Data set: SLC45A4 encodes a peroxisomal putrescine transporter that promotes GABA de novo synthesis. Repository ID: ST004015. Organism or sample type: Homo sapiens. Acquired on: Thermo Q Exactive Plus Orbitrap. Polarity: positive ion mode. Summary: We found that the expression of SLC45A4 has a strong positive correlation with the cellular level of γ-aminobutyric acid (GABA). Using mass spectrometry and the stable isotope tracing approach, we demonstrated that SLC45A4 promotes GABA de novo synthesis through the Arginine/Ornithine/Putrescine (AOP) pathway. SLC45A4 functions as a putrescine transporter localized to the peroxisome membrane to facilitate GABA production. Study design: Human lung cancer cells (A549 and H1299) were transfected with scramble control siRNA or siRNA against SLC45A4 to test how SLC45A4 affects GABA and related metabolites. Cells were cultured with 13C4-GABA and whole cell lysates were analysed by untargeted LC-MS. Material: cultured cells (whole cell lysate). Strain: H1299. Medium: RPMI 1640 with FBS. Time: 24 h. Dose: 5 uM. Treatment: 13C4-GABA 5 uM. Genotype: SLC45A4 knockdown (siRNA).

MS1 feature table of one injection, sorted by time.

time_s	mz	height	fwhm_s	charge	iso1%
142	198.989	1.7e5	57	-	-
142	140.999	3.6e4	50	-	-
143	177.007	6.2e4	61	-	-
143	141.998	6.1e4	61	-	-
143	341.942	5.7e4	52	-	-
143	208.024	4.9e4	56	-	-
143	186.024	4.8e4	59	-	-
143	223.096	3.5e4	21	-	-
143	499.931	3.4e4	6	-	-
143	180.138	3.2e4	19	-	-
143	265.955	8.6e4	53	-	-
143	143.995	1.7e5	63	-	-
143	256.964	1.6e5	59	-	-
143	166.048	3.3e4	7	-	-
143	331.001	3.2e4	11	-	-
144	325.143	3.5e4	48	-	-
144	162.005	3.2e4	16	-	-
144	204.016	8.2e4	60	-	-
144	157.083	6.8e4	56	-	-
145	97.076	1.5e5	11	-	-
145	217.105	1.1e5	18	-	-
145	97.992	7.9e4	62	-	-
145	146.067	5.9e4	9	-	-
145	339.970	5.2e4	38	-	-
145	145.097	4.3e4	32	-	-
145	226.073	4.2e4	56	-	-
146	496.956	1.1e5	53	-	-
146	301.983	5.3e4	57	-	-
146	342.856	3.6e4	6	-	-
146	202.180	1.4e5	16	-	-
146	125.025	4.6e4	57	-	-
147	176.996	4.8e4	56	-	-
147	337.104	7.9e4	57	-	-
147	301.949	4.2e4	52	-	-
147	198.055	3.8e4	54	-	-
147	202.027	3.5e4	49	-	-
147	240.027	3.4e4	39	-	-
147	322.005	4.9e4	52	-	-
147	225.196	3.5e4	56	-	-
148	287.220	3.3e4	17	-	-
148	243.083	3.2e4	2	-	-
148	112.076	3.1e4	6	-	-
148	480.979	4.7e4	53	-	-
148	184.024	4.6e4	60	-	-
148	240.975	3.6e4	50	-	-
149	320.957	3.7e4	51	-	-
149	280.979	3.5e4	48	-	-
149	213.970	7.5e4	54	-	-
149	181.169	3.2e4	11	-	-
150	152.070	5.0e4	9	-	-
150	217.106	1.0e5	4	-	-
151	382.968	8.4e4	53	-	-
152	265.177	4.3e4	61	-	-
152	107.967	4.8e4	46	-	-
152	184.056	4.1e4	13	-	-
152	159.007	3.3e4	6	-	-
153	100.087	6.0e4	60	-	-
153	326.998	3.8e4	45	-	-
153	283.008	3.8e4	39	-	-
153	380.997	3.3e4	34	-	-
154	237.944	3.2e4	15	-	-
154	200.033	1.9e5	11	-	-
154	413.969	4.6e4	53	-	-
154	189.018	6.7e4	60	-	-
155	414.953	6.4e4	53	-	-
155	284.010	3.2e4	47	-	-
155	340.996	1.9e5	55	-	-
155	214.953	4.4e4	52	-	-
155	322.989	9.3e4	54	-	-
156	129.052	3.2e4	4	-	-
156	181.105	3.2e4	39	-	-
156	255.980	2.2e5	56	-	-
157	202.056	7.3e4	61	-	-
157	213.159	5.6e4	262	-	-
157	223.052	3.7e4	56	-	-
157	283.026	3.3e4	27	-	-
158	274.975	3.7e4	13	-	-
158	280.953	3.6e4	53	-	-
158	137.025	3.2e4	29	-	-
158	309.283	3.1e4	8	-	-
158	325.036	5.0e4	59	-	-
159	325.019	6.8e4	54	-	-
159	111.039	3.4e4	6	-	-
159	217.106	1.2e5	13	-	-
159	175.001	1.1e5	59	-	-
159	182.009	3.4e4	2	-	-
160	457.959	5.8e4	52	-	-
160	341.991	8.0e4	52	-	-
160	254.996	7.9e4	55	-	-
160	185.080	3.4e4	57	-	-
160	297.007	2.0e5	56	-	-
161	111.039	3.8e4	10	-	-
161	342.976	6.9e4	53	-	-
162	282.013	1.6e5	60	-	-
162	167.081	3.2e4	14	-	-
162	499.931	3.2e4	8	-	-
162	183.102	3.2e4	6	-	-
163	168.065	2.3e5	10	-	-
163	150.055	6.0e4	10	-	-
163	324.042	5.8e4	59	-	-
163	240.003	5.3e4	56	-	-
163	101.079	3.8e4	45	-	-
163	202.144	3.3e4	24	-	-
164	137.065	4.2e4	12	-	-
164	299.970	1.8e5	56	-	-
164	440.002	9.5e4	53	-	-
164	142.006	3.9e4	56	-	-
164	358.012	7.7e4	58	-	-
164	200.042	3.9e4	21	-	-
165	281.029	1.6e5	54	-	-
165	455.980	1.5e5	54	-	-
165	185.046	3.9e4	55	-	-
165	193.002	3.9e4	58	-	-
165	240.144	3.2e4	6	-	-
166	258.169	3.4e4	85	-	-
166	126.022	5.1e4	59	-	-
166	207.078	4.7e4	59	-	-
167	162.005	3.2e4	26	-	-
167	218.154	3.9e4	34	-	-
168	249.999	4.9e4	12	-	-
168	217.106	1.0e5	2	-	-
169	239.019	1.3e5	54	-	-
169	167.055	6.8e4	59	-	-
169	270.279	3.2e4	65	-	-
169	299.981	3.3e4	6	-	-
170	217.106	1.1e5	6	-	-
170	307.062	4.6e4	63	-	-
171	300.965	3.6e4	44	-	-
172	227.069	6.2e4	61	-	-
172	269.107	4.8e4	6	-	-
173	168.052	6.4e4	60	-	-
173	324.274	4.6e4	222	-	-
173	92.071	5.8e4	56	-	-
173	158.972	4.4e4	57	-	-
173	98.072	3.9e4	110	-	-
173	200.041	3.8e4	19	-	-
174	188.092	3.3e4	5	-	-
174	111.056	3.2e4	53	-	-
175	197.992	4.4e4	50	-	-
175	197.008	3.8e4	50	-	-
176	137.046	5.8e4	9	-	-
176	298.986	5.1e4	52	-	-
177	145.097	3.3e4	14	-	-
177	130.123	3.3e4	42	-	-
178	208.075	6.7e4	62	-	-
178	145.133	3.3e4	54	-	-
178	266.006	3.5e4	18	-	-
178	238.201	4.4e4	56	-	-
179	343.971	4.0e4	44	-	-
179	111.039	3.2e4	13	-	-
180	101.116	3.2e4	17	-	-
180	142.976	3.7e4	50	-	-
180	209.052	3.4e4	40	-	-
181	202.013	3.6e4	47	-	-
181	116.107	1.7e5	11	-	-
181	202.144	3.3e4	26	-	-
182	161.110	5.6e4	265	-	-
182	397.991	4.1e4	45	-	-
182	300.023	4.0e4	50	-	-
182	159.970	4.7e4	59	-	-
182	274.975	3.1e4	20	-	-
183	159.016	6.1e4	62	-	-
183	168.025	3.6e4	47	-	-
183	139.050	5.8e4	29	-	-
184	142.035	1.2e5	63	-	-
184	166.048	3.2e4	5	-	-
184	355.949	5.8e4	3	-	-
184	314.923	4.9e4	3	-	-
184	238.937	4.0e4	2	-	-
184	266.174	3.8e4	45	-	-
185	256.984	7.9e4	3	-	-
185	272.962	6.2e4	3	-	-
185	316.952	5.1e4	3	-	-
185	258.982	3.3e4	2	-	-
186	197.960	2.2e5	5	-	-
186	298.995	1.8e5	6	-	-
186	331.905	7.7e4	3	-	-
186	333.902	4.6e4	3	-	-
186	156.934	3.3e4	3	-	-
186	214.180	3.2e4	9	-	-
186	199.957	7.5e4	5	-	-
186	410.892	3.3e4	3	-	-
186	175.913	1.2e5	6	-	-
186	233.871	7.5e4	4	-	-
186	238.987	7.3e4	6	-	-
186	348.887	5.0e4	3	-	-
186	350.884	3.6e4	2	-	-
186	291.957	3.5e4	6	-	-
186	313.835	3.3e4	4	-	-
187	173.916	2.0e5	6	-	-
187	273.946	1.4e5	4	-	-
187	231.874	7.1e4	5	-	-
187	300.992	5.8e4	4	-	-
187	80.948	5.7e4	6	-	-
187	307.860	5.5e4	3	-	-
187	309.857	5.4e4	3	-	-
187	276.948	5.3e4	5	-	-
187	275.943	4.7e4	4	-	-
187	192.845	4.2e4	4	-	-
187	294.922	3.7e4	4	-	-
